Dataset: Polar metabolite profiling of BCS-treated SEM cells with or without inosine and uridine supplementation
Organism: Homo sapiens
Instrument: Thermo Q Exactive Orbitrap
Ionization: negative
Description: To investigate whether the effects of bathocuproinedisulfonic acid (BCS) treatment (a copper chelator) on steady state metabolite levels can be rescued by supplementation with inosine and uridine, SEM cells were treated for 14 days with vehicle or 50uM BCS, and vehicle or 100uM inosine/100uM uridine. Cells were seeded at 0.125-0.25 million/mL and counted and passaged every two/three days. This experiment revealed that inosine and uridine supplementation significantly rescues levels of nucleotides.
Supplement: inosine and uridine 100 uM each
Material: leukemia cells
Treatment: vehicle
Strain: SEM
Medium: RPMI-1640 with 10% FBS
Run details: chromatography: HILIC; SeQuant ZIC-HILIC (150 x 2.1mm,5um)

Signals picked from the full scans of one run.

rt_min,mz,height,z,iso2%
12.29,267.036,3.4e4,-,-
12.29,220.147,3.3e4,-,-
12.29,94.978,3.0e4,-,-
12.29,279.036,2.8e4,-,-
12.31,427.940,7.6e4,-,-
12.31,315.995,5.2e4,-,-
12.31,533.078,4.6e4,-,-
12.31,513.958,4.5e4,-,-
12.31,112.014,4.4e4,-,-
12.31,452.076,3.9e4,-,-
12.31,220.937,3.5e4,-,-
12.31,116.009,3.3e4,-,-
12.31,147.034,2.7e4,-,-
12.31,495.080,2.6e4,-,-
12.33,112.990,3.2e5,-,-
12.33,172.026,3.1e5,-,-
12.33,323.062,8.6e4,-,-
12.33,428.933,6.8e4,-,-
12.33,381.031,6.8e4,-,-
12.33,85.004,6.3e4,-,-
12.33,194.988,3.5e4,-,-
12.33,170.981,3.4e4,-,-
12.33,182.060,3.3e4,-,-
12.33,241.218,3.1e4,-,-
12.35,579.028,1.8e5,1,-
12.35,339.046,1.1e5,-,-
12.35,118.989,9.4e4,-,-
12.35,391.052,6.5e4,-,-
12.35,217.019,6.3e4,-,-
12.35,116.000,4.7e4,-,-
12.35,146.995,4.2e4,-,-
12.37,426.937,4.0e5,-,-
12.37,247.046,9.3e4,-,-
12.37,175.033,5.0e4,-,-
12.37,407.083,4.4e4,-,-
12.37,228.161,3.2e4,-,-
12.39,321.046,2.3e5,-,-
12.39,265.056,3.8e4,-,-
12.39,131.084,3.6e4,-,-
12.39,185.083,3.4e4,-,-
12.41,451.073,1.9e5,-,-
12.41,297.883,1.6e5,-,-
12.41,515.088,1.2e5,-,-
12.41,277.056,1.2e5,-,-
12.41,299.880,3.6e4,-,-
12.41,143.036,2.8e4,-,-
12.43,361.041,5.0e5,-,-
12.43,353.036,7.5e4,-,-
12.43,387.057,7.2e4,-,-
12.43,392.047,5.6e4,-,-
12.45,295.885,2.6e5,-,-
12.45,356.026,4.4e4,-,-
12.45,490.874,4.3e4,-,-
12.45,268.046,2.6e4,-,-
12.47,349.041,1.2e6,1,3
12.47,312.036,1.1e6,1,-
12.47,503.981,2.7e5,-,-
12.47,175.034,6.4e4,-,-
12.47,265.020,5.9e4,-,-
12.47,153.993,4.2e4,-,-
12.47,240.053,4.0e4,-,-
12.47,277.020,3.7e4,-,-
12.47,151.041,3.6e4,-,-
12.47,94.983,3.3e4,-,-
12.49,345.058,1.9e5,-,-
12.49,217.036,8.1e4,-,-
12.49,309.046,5.6e4,-,-
12.49,173.958,3.9e4,-,-
12.49,565.935,3.8e4,-,-
12.51,271.974,4.4e4,-,-
12.51,211.019,4.3e4,-,-
12.51,293.997,3.5e4,-,-
12.51,257.925,3.1e4,-,-
12.51,389.017,2.8e4,-,-
12.53,289.020,3.1e5,1,-
12.53,518.090,4.7e4,-,-
12.53,125.037,3.3e4,-,-
12.53,272.992,3.1e4,-,-
12.55,80.965,8.7e5,-,-
12.55,346.061,3.2e4,-,-
12.55,497.078,2.9e4,-,-
12.55,94.978,2.5e4,-,-
12.57,187.997,5.6e4,-,-
12.57,228.014,4.0e4,-,-
12.59,96.960,9.7e5,-,-
12.59,87.009,4.7e5,-,-
12.59,245.030,2.9e5,-,-
12.59,543.951,2.8e5,1,19
12.59,231.015,2.4e5,1,-
12.59,169.015,2.3e5,-,-
12.59,159.031,2.0e5,-,-
12.59,208.977,6.2e4,-,-
12.59,229.036,5.0e4,-,-
12.59,210.034,4.2e4,-,-
12.59,180.031,2.9e4,-,-
12.59,120.974,2.8e4,-,-
12.59,260.873,2.6e4,-,-
12.59,345.047,2.3e4,-,-
12.61,521.983,3.5e5,1,-
12.61,243.015,4.3e4,-,-
